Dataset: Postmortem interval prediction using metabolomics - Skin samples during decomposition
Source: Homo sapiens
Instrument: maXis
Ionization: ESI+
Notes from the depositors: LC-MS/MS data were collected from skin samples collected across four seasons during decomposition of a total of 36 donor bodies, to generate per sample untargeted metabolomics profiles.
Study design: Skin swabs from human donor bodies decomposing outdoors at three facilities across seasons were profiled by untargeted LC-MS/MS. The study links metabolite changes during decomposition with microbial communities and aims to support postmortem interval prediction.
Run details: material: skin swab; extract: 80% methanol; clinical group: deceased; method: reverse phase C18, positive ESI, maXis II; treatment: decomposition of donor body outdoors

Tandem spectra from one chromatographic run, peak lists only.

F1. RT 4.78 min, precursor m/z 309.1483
133.0631|5,147.0470|6,161.0626|8,162.0556|10,163.0729|9,173.0894|5,178.0838|5,185.0957|5,229.0859|9,235.0766|8,267.1072|6,275.2012|6,277.1236|7,289.1704|6,291.1715|5,291.1939|9,307.1907|11,309.1467|100.

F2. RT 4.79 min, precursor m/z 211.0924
97.0569|12,105.0311|17,123.0844|9,135.1152|10,149.0615|100,149.1887|3,150.0424|5,150.0693|7,153.0242|7,162.0575|12,193.1193|9,194.1305|12.

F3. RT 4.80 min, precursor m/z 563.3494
121.1004|32,123.0276|17,161.1307|17,181.0785|17,209.1094|17,212.1134|17,335.2010|20,337.1016|47,351.1620|20,354.1685|17,379.1689|19,445.2574|17,503.2993|33,516.4647|19,545.2850|17,547.3920|17,560.3080|18,561.3336|100.

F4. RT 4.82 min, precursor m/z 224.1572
95.0889|47,109.1039|83,112.0808|46,125.0542|21,137.1312|44,163.0990|15,177.0844|53,179.1451|56,181.9914|41,182.9459|42,183.1159|39,184.9897|49,189.1106|32,195.1039|48,207.1360|100,215.0531|60.

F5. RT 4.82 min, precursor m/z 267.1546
99.0281|8,122.0978|9,125.0554|8,139.0953|6,149.0599|5,170.1167|9,176.1461|7,182.0220|6,209.1196|5,211.1140|6,223.1651|6,224.9884|5,235.0395|6,249.0988|8,249.1318|9,249.1760|6,253.0774|7,267.1576|100.

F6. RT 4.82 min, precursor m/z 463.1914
161.0378|12,191.1470|12,217.0831|14,235.0743|14,241.1122|12,261.1093|22,261.1393|14,263.0713|12,271.2015|11,425.2715|13,426.2509|15,443.2523|24,444.2517|20,445.2603|12,445.2875|16,461.1482|14,461.2711|32,463.1914|100.

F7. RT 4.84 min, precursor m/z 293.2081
93.0720|58,95.0450|63,99.0406|53,105.0584|56,107.0809|48,137.1092|80,161.0941|51,163.1136|60,165.1273|55,177.1042|75,177.1667|100,194.0996|55,201.0984|63,205.1258|50,205.1656|62,275.1983|80,276.2085|54,277.2133|88.

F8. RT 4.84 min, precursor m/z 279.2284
95.0810|12,96.0887|12,109.1033|11,120.0788|10,123.1072|12,127.1113|15,137.0751|14,137.0938|12,138.1329|10,139.0304|11,147.1239|10,149.1306|12,165.0833|9,173.1194|11,177.1588|9,215.0550|10,243.2061|15,279.2307|100.

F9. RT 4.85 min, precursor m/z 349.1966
93.0737|14,136.0618|17,181.0820|14,187.1145|15,195.0848|24,196.1308|18,219.0464|15,221.1248|17,223.0726|15,239.1798|16,248.0811|16,249.1305|15,306.1854|14,324.1236|16,333.3048|15,347.1435|15,347.1811|41,349.1935|100.

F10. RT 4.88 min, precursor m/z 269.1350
99.0725|4,149.0020|4,153.0956|3,166.1293|4,167.1392|3,174.1189|3,191.1805|3,218.0726|3,231.1267|3,235.1558|3,242.9562|3,251.1215|3,253.2038|3,264.0519|4,267.1196|5,267.1577|4,267.1752|3,269.1328|100.

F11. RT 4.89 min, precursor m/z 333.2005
106.0350|8,109.1002|8,135.0508|9,149.0598|63,151.0401|7,161.1309|6,166.0597|6,171.1085|7,193.1647|7,219.1037|9,251.2394|7,279.2296|17,297.2341|7,298.2083|7,305.1786|8,315.1361|13,315.1874|8,333.1957|100.

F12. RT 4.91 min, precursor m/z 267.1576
95.0895|11,97.0690|8,97.1002|9,107.0807|9,163.0632|2,167.1441|11,191.1290|9,209.8789|7,223.1374|4,233.1417|5,233.1926|5,248.1330|6,249.2166|11,265.2567|10,267.1601|100.

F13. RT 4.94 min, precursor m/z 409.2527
91.0496|54,105.0725|53,154.1334|63,181.1024|52,193.1277|60,195.1129|48,211.1536|42,237.0632|48,256.9998|52,270.0974|56,340.2253|53,375.2187|52,387.1751|48,393.2273|67,407.1192|63,407.1651|44,407.2087|100,407.2374|83.

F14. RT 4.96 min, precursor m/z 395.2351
101.0485|35,110.0398|38,123.0368|28,129.0947|27,183.1144|26,207.1405|30,211.0066|31,211.0941|27,211.1692|29,239.1330|30,239.1670|29,268.1363|32,295.2319|26,335.1841|27,391.1644|36,393.1725|48,393.2278|100,393.2642|56.

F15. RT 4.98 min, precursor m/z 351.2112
127.0726|7,149.1344|5,151.1051|7,165.0415|6,175.0944|6,205.0642|10,207.0865|6,208.0504|7,221.1059|7,223.1173|6,235.2065|7,249.1091|10,251.0891|6,291.1544|8,328.0374|7,349.1910|24,349.2412|18,351.2089|100.

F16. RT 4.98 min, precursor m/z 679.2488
163.1051|4,229.9211|3,317.1049|3,327.2033|3,335.2090|5,337.0447|6,337.1031|52,338.1058|14,349.2013|3,351.2148|3,364.9847|4,365.0472|3,365.1349|100,365.1947|3,365.2261|3,366.1316|21,367.2201|3,385.1763|3.

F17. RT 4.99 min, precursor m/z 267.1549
107.0900|9,110.0900|9,135.0676|8,137.1026|9,157.1010|7,163.0875|5,170.9935|8,171.0750|5,173.0818|6,223.1877|5,238.2181|10,244.0909|5,249.1188|5,249.1502|6,250.2639|5,251.1966|6,263.0786|5,267.1548|100.

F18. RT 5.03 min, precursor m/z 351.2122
151.0785|12,187.1052|11,203.1051|13,215.1249|13,215.1874|14,221.1155|16,223.1647|11,227.1173|10,249.1497|11,263.0812|10,293.1495|11,315.1999|11,317.2139|12,331.1454|19,333.2038|16,349.1969|89,349.2345|18,351.2100|100.

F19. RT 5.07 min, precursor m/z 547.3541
99.0833|6,227.1265|6,233.0762|38,234.0892|7,245.1390|7,291.1258|6,337.0332|9,337.1027|100,337.2324|8,338.0688|9,338.1157|24,387.2432|7,388.2236|11,529.3039|8,545.2409|8,545.3156|17,545.3409|20,545.3893|7.

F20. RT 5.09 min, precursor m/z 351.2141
126.0925|4,149.0620|8,171.0805|4,193.1037|4,232.1629|5,243.0535|5,269.1046|5,275.1221|9,301.0728|7,315.2102|6,317.1591|5,317.2344|5,331.1726|5,333.2432|5,335.1890|7,349.1517|7,349.2001|37,351.2116|100.

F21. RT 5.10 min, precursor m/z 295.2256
99.0412|20,121.0692|20,133.1024|22,135.0453|21,137.1036|19,137.1347|23,145.0895|25,151.0908|20,179.1035|35,181.1628|23,189.1050|20,247.1754|21,276.1963|21,277.2107|100,278.2187|31,279.1670|27,279.2327|32,293.2077|34.

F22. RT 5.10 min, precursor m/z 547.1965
125.0915|7,193.0020|6,233.0284|5,233.0759|16,245.1337|6,265.1382|5,307.1925|6,308.2213|6,335.2108|15,336.2275|12,337.1058|100,338.1050|33,384.2277|6,491.2003|6,544.3081|5,544.3474|8,545.3004|16,545.3707|19.

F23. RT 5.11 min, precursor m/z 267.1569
139.1067|8,152.1467|5,203.0288|7,203.0535|10,205.1204|3,205.1971|5,209.1106|2,223.2005|10,248.1759|5,249.1434|16,250.1662|5,251.2024|14,265.0548|7,265.1227|5,267.1556|100.

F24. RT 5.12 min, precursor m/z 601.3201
125.0927|22,161.1029|21,189.1115|30,227.1197|93,261.1040|50,294.2185|21,365.1293|100,395.2097|26,397.2108|34,413.2150|96,414.2133|37,415.2294|24,565.3342|28,583.2952|40,584.3301|27,598.3062|26,598.3594|23,599.3311|41.

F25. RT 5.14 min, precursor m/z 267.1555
118.0971|1,191.1687|4,194.1419|6,199.0888|9,238.1680|5,243.0452|3,247.2328|9,249.1350|5,250.2953|2,251.1777|4,251.2101|6,261.0938|4,267.1555|100.

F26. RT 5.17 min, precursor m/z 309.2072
91.0532|16,98.1080|28,109.0724|27,125.0622|26,125.0805|35,177.1202|25,183.0664|17,183.1382|17,219.1666|21,233.0719|22,249.1479|17,263.2085|18,275.1522|17,291.2015|81,292.2024|57,293.2067|32,307.1491|27,307.1930|100.

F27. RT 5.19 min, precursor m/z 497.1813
109.1042|34,143.1107|34,169.0854|33,172.1121|35,195.1030|39,209.1269|35,245.0685|46,261.1096|100,277.0706|52,321.2064|37,337.1159|64,353.1807|41,375.1354|37,437.1740|35,444.2544|38,463.2652|33,479.2666|41,495.2702|71.

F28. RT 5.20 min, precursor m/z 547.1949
119.0885|7,199.9555|4,231.1301|4,233.0799|11,245.0431|5,261.1114|12,267.1047|7,331.1395|5,335.2198|5,337.0402|6,337.1037|100,338.1051|18,371.2408|5,413.1898|4,430.1863|4,529.3377|5,544.3301|4,545.3513|15.

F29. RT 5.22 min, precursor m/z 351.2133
109.0306|63,163.0705|70,164.0779|56,177.1252|45,183.1057|77,185.1213|38,201.0128|60,217.1255|54,227.0536|85,242.1754|44,246.1876|53,263.1271|51,277.0935|43,282.2605|42,291.1907|69,329.2161|44,331.1944|41,349.2039|100.

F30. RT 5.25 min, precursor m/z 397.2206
112.1084|44,125.0745|63,135.1286|47,137.0473|85,137.0629|68,149.0688|41,158.0811|35,233.0833|43,247.0776|73,248.0423|50,251.0486|47,268.9763|44,307.1501|40,369.2022|81,370.0219|39,378.2390|45,379.2254|49,395.2319|100.

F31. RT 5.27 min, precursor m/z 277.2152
95.0796|10,105.0612|11,123.1117|15,137.1359|15,147.1192|9,173.1149|11,189.1288|15,191.1454|9,199.1489|19,205.1655|10,219.0769|11,233.1179|9,237.1882|10,245.0683|10,259.2077|8,260.2562|10,261.2284|9,277.2124|100.

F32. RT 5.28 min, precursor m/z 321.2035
109.1033|5,115.0783|5,115.1156|5,176.0782|4,177.0863|3,189.0788|4,199.1305|4,202.1247|3,243.0860|3,247.0912|4,259.0508|5,259.1211|5,259.1546|7,259.1771|5,305.2065|3,319.1788|4,319.2914|5,321.2007|100.

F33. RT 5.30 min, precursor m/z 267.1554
105.0308|11,120.0809|8,123.1140|8,133.1077|11,157.0918|7,179.1308|8,191.1837|2,217.0245|10,220.2218|9,222.1870|11,249.1374|9,249.1800|8,249.2309|5,251.0645|7,251.1477|6,265.1588|22,267.1572|100.

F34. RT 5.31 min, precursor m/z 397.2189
181.1250|9,189.1300|11,191.1079|8,209.1173|13,226.0735|8,252.1979|9,283.0275|8,301.0937|8,323.1753|10,335.1389|9,338.1158|9,361.2122|9,362.2099|9,377.2628|8,395.0815|8,395.1722|10,395.2347|19,397.2191|100.

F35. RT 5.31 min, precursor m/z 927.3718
251.1052|9,305.1877|15,561.2925|8,627.2753|13,679.9956|9,792.0054|9,867.3640|13,922.0264|13,922.7758|10,922.9099|9,922.9805|26,923.0112|29,923.1003|9,923.9117|11,923.9549|16,924.0163|45,925.0253|8,927.3811|100.

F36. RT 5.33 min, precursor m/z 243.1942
99.0458|46,106.0755|88,111.0834|60,157.0902|13,172.9423|65,190.1501|62,207.1863|100,208.1751|33,209.1966|38,225.1419|61,225.1976|84,237.0387|49.

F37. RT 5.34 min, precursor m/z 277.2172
93.0695|20,109.0941|20,147.1135|22,175.1031|15,193.1236|14,197.1291|14,201.1640|16,211.1773|15,230.1507|14,233.1034|26,233.1427|17,234.1346|16,243.1664|25,251.0010|15,259.1360|14,259.1949|13,261.2125|15,277.2204|100.

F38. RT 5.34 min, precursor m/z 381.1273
97.0696|19,139.1017|14,171.1070|16,177.1228|20,195.0846|18,209.1199|20,213.1245|15,245.0555|15,249.1153|17,263.2320|15,284.2893|15,362.2139|22,363.2518|14,364.1855|16,379.1657|23,379.2085|32,379.2440|37,381.1258|100.

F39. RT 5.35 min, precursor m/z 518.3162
95.0833|46,96.0891|48,158.0919|57,184.0696|100,211.1319|44,277.1832|68,285.1189|40,295.2316|88,303.1376|43,306.2104|66,307.1579|41,334.0920|46,347.1693|41,361.2377|57,419.2017|40,497.3105|43,500.2298|63,516.3139|72.

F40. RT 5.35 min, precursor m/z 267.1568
123.0841|6,141.1286|8,164.1164|9,183.0219|5,193.1192|6,199.1542|6,199.1787|6,207.1779|6,209.1169|5,217.0829|5,227.1839|5,248.1708|9,250.1440|7,251.1961|12,263.0053|4,265.1477|4,265.1720|4,267.1542|100.

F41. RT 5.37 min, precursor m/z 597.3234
123.0841|10,143.1050|10,249.1356|13,267.1339|20,281.1365|10,284.2223|10,305.2345|10,324.1349|11,337.1061|18,337.2674|11,351.1715|13,450.2714|12,478.3326|11,499.2995|12,580.3708|10,594.3135|14,595.3090|100,597.3161|88.

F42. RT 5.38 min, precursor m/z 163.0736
105.0298|52,163.0724|100.

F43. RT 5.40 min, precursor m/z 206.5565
105.0328|100,106.0362|13,160.9863|9,165.1004|10,165.1515|16,166.0877|7,187.0914|14,197.0205|11.

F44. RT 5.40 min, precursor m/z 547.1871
99.0463|8,105.0336|6,133.1107|7,160.9927|6,219.1453|7,227.1230|14,227.1502|7,231.1242|7,233.0806|26,235.1157|11,296.2414|9,329.1763|7,337.0982|100,338.1016|17,372.1969|7,510.2654|6,545.2979|13,545.3383|25.

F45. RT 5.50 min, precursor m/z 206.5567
84.9532|25,105.0315|100,105.0658|9,106.0351|31,110.9534|16,147.1155|32,161.0026|20,165.1119|17,178.1188|6,178.9992|31,179.9876|6,194.8999|20,197.0139|24,205.0124|25.

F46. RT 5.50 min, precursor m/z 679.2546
229.0803|1,337.0996|65,337.2277|1,338.1078|10,339.1023|4,363.0764|1,363.2001|3,365.1329|100,365.2327|3,366.0988|5,366.1383|13,366.1912|2,367.1463|4,367.1973|3,367.2366|2,677.3083|2,677.3962|2,677.4371|2.

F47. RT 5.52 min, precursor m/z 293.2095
83.0527|6,95.0878|14,107.0479|8,149.1014|7,163.1047|12,189.1197|7,209.0972|10,247.0876|10,248.0991|10,259.1978|10,267.0348|9,275.1327|13,275.1996|9,276.1877|7,277.1797|8,277.2173|29,291.1994|13,293.2063|100.

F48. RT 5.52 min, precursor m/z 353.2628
93.0763|40,116.1028|42,121.0645|34,137.1312|43,140.0678|35,160.9812|36,181.0862|37,237.1136|65,245.2155|36,261.2281|100,262.1501|50,280.0427|46,289.1720|43,291.1508|51,335.2538|60,349.1861|39,351.2163|82,351.2552|59.

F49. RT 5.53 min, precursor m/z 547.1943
95.0796|5,163.0696|3,209.1042|3,212.1388|3,229.1221|3,233.0798|24,252.1661|3,261.1087|3,335.2184|5,337.0260|7,337.1010|100,338.1154|19,411.9290|3,431.2752|5,443.2852|3,498.3672|3,545.1714|4,545.3356|16.

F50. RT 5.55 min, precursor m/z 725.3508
123.0708|8,261.1060|8,281.1691|9,337.1091|37,337.2343|10,338.1060|18,369.2009|9,381.2250|12,407.2256|10,409.2376|8,410.2454|8,411.2339|100,412.1904|11,412.2286|27,413.2261|18,415.2076|11,667.3217|9,723.4766|14.

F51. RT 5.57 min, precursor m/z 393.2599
105.0381|7,123.0332|7,149.0577|6,151.1396|9,173.1064|6,209.0826|9,219.0765|7,229.0575|6,286.0953|7,309.1641|8,319.1988|8,337.0752|7,351.1889|9,353.0802|7,355.1553|6,387.1417|7,391.1673|7,393.2601|100.

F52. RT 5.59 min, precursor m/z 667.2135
233.0784|6,267.1559|2,335.2101|4,337.1023|100,337.2330|8,338.1073|24,338.2296|4,339.1093|4,339.2465|7,349.1700|2,351.2086|4,353.0919|10,353.2121|2,355.2173|2,391.2449|2,664.3408|3,665.3260|3,665.3729|3.

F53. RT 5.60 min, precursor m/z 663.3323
233.0868|4,249.1111|8,309.1747|4,323.1693|6,333.1651|4,333.1849|4,337.0269|6,337.1026|100,337.2394|7,338.1122|4,349.1937|7,350.2085|4,351.1875|6,353.0879|9,366.1347|4,371.2067|5,661.3549|5,663.3243|26.

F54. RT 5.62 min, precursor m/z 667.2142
111.0860|9,233.0746|11,336.2237|10,337.0479|22,337.1008|100,338.1060|22,351.1927|8,351.2298|9,353.0897|22,353.2232|9,355.1844|8,355.2092|10,367.1630|9,633.3871|9,664.3513|9,665.3416|25,665.3736|20,665.4677|13.

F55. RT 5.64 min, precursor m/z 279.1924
97.0929|33,113.1382|28,123.1063|28,123.1206|31,137.1280|26,141.1388|33,156.1447|31,161.1342|36,167.1452|35,193.1591|25,201.1688|25,223.1686|47,238.1785|28,261.2210|75,262.2230|100,263.2291|44,277.1728|32,277.2122|33.

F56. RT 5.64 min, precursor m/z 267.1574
147.1156|49,163.1081|33,166.0872|30,191.1848|36,193.0280|32,203.1348|26,205.1273|33,218.0772|44,239.2002|100,249.1666|37,250.1514|33,251.1422|42,251.2031|56,265.1517|24,265.1888|36.

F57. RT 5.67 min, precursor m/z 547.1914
167.0709|4,188.0825|5,233.0769|31,234.0781|8,279.1854|6,319.1588|4,337.1039|100,337.1556|4,338.0239|4,338.0987|16,338.2292|4,339.1037|5,371.2419|4,389.1650|4,544.3137|4,545.1851|12,545.2674|5,545.3524|14.

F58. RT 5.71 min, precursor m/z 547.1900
141.0921|5,215.0897|5,233.0794|29,255.1902|5,291.1821|6,333.2043|4,335.1756|5,335.2218|9,336.9438|5,337.1016|100,338.0872|10,338.1132|18,339.1097|6,385.1930|5,421.2426|4,425.2307|4,545.2501|7,545.3553|39.

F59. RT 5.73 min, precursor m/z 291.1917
83.0861|9,95.0503|6,95.0842|7,119.0855|6,135.1091|6,159.1164|4,161.0895|4,165.1331|5,176.9975|7,193.1516|4,207.1435|6,217.0592|4,219.1751|7,231.1342|5,237.2350|6,267.0484|5,275.2009|4,291.1920|100.

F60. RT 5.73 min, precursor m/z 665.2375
163.0765|2,291.1716|1,333.1758|2,337.1049|68,337.1734|2,338.1060|10,338.1995|1,339.0659|2,339.1104|2,351.1189|100,351.2227|1,352.1247|21,353.1192|3,353.1708|1,366.1396|1,663.3234|4,663.3796|2,663.4118|3.

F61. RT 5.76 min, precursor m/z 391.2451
99.0468|10,123.0430|5,163.0873|10,173.0961|7,175.1514|8,201.1191|5,205.1572|6,211.1505|6,224.0875|8,233.0788|8,237.1910|7,245.0738|7,259.1284|6,264.2451|6,273.0967|6,375.2278|6,389.2294|19,391.2414|100.

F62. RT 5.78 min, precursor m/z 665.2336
109.0729|11,227.0813|11,337.0649|19,337.1048|92,338.1053|20,349.1994|14,351.1240|100,351.1808|10,352.1237|20,352.1591|10,384.1566|10,395.0089|11,417.2427|10,437.2338|9,662.3517|12,663.2957|18,663.3817|17,663.4442|16.

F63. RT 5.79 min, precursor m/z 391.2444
125.0941|54,133.0561|38,134.0368|39,147.0503|52,167.0396|47,211.0965|40,223.1339|42,233.0732|79,233.1537|48,235.0819|46,241.0504|41,253.1899|48,265.0531|47,271.1767|46,278.2522|43,299.1386|43,351.1965|54,389.2227|100.

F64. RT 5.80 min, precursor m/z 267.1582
97.1032|14,98.9861|11,125.0908|10,135.0567|11,141.1324|6,157.1232|9,161.1267|7,183.1362|8,193.1475|7,231.1911|9,231.2148|6,233.1846|10,249.1430|6,249.2075|10,249.2341|8,251.1722|7,254.1116|6,267.1547|100.

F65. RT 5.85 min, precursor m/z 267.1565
111.0665|7,121.0969|8,123.1073|13,137.1261|9,155.0632|8,169.0484|9,183.1259|10,183.1790|7,185.1286|10,205.1823|10,209.1405|9,223.1891|13,231.2055|7,245.0535|11,249.1568|12,249.2106|17,251.2030|13,267.1557|100.

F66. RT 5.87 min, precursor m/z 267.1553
97.1048|6,120.0563|5,121.0406|6,135.1123|7,153.1346|6,165.0795|6,166.1152|6,171.1470|6,175.1438|7,205.1924|5,223.2076|7,225.0243|6,231.2096|9,247.0913|8,249.1379|9,249.2148|16,251.2063|22,267.1555|100.

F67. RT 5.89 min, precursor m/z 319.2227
105.0355|2,198.0182|4,203.0507|5,263.2259|3,294.9683|5,300.1416|4,301.2083|16,302.1571|3,302.2251|6,303.1274|4,317.1139|3,317.1696|6,317.1881|6,317.2197|12,317.2770|1,319.2221|100.

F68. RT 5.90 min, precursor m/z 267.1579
95.0831|57,99.0414|85,107.0810|38,169.1019|63,171.0906|44,189.0975|100,191.0252|74,191.1377|50,195.1343|62,197.1602|64,205.1838|58,232.0917|43,233.1762|50,248.2598|62,249.1590|62,249.2032|38,251.1976|60,265.2431|62.

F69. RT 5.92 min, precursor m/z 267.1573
95.0796|7,97.0644|9,98.9865|8,109.0914|8,125.0951|6,133.0642|8,151.0948|8,160.9754|8,162.1238|6,167.1130|8,169.1536|6,203.1338|6,209.1336|6,219.0565|5,249.1243|6,249.2083|9,251.1996|10,267.1577|100.

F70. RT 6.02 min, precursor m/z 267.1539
99.0774|7,107.0859|11,133.1059|7,141.0894|10,158.9765|8,161.0565|12,169.1541|8,185.1553|12,189.1690|14,193.1499|8,207.1712|49,215.1838|7,236.1714|8,249.2253|10,251.1959|6,253.1645|9,254.1707|8,267.1538|100.

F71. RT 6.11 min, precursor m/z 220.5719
105.0294|100,137.0871|14,160.9525|12,163.0715|57,164.0792|44,164.1399|11,164.9779|17,182.9725|24,197.0038|33,199.9661|32,200.9866|12,212.9755|24,215.0188|31.

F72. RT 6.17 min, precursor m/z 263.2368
95.0876|7,97.0460|7,113.0784|7,113.0996|7,123.0755|8,123.1158|11,133.1042|6,134.1030|6,135.1189|6,149.1376|12,163.1465|6,175.1300|7,193.1144|12,205.1176|7,216.0612|6,245.2052|15,245.2315|22,263.2332|100.

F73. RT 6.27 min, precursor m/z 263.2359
109.1003|10,119.0763|8,123.0862|9,135.0779|10,139.1052|7,161.1310|8,163.1412|7,165.1710|3,179.1837|11,193.1243|9,205.0839|8,221.1904|10,245.2287|25,246.2182|10,248.0880|9,261.1013|4,261.1847|13,263.2327|100.

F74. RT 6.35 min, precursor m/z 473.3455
111.1121|2,133.0906|2,149.0593|2,183.1077|4,198.0689|2,219.1726|2,254.1330|3,292.1999|2,313.1928|2,354.1804|2,383.2378|2,457.3409|3,471.0977|4,471.1393|10,471.2242|2,471.2716|3,471.3087|2,473.3410|100.
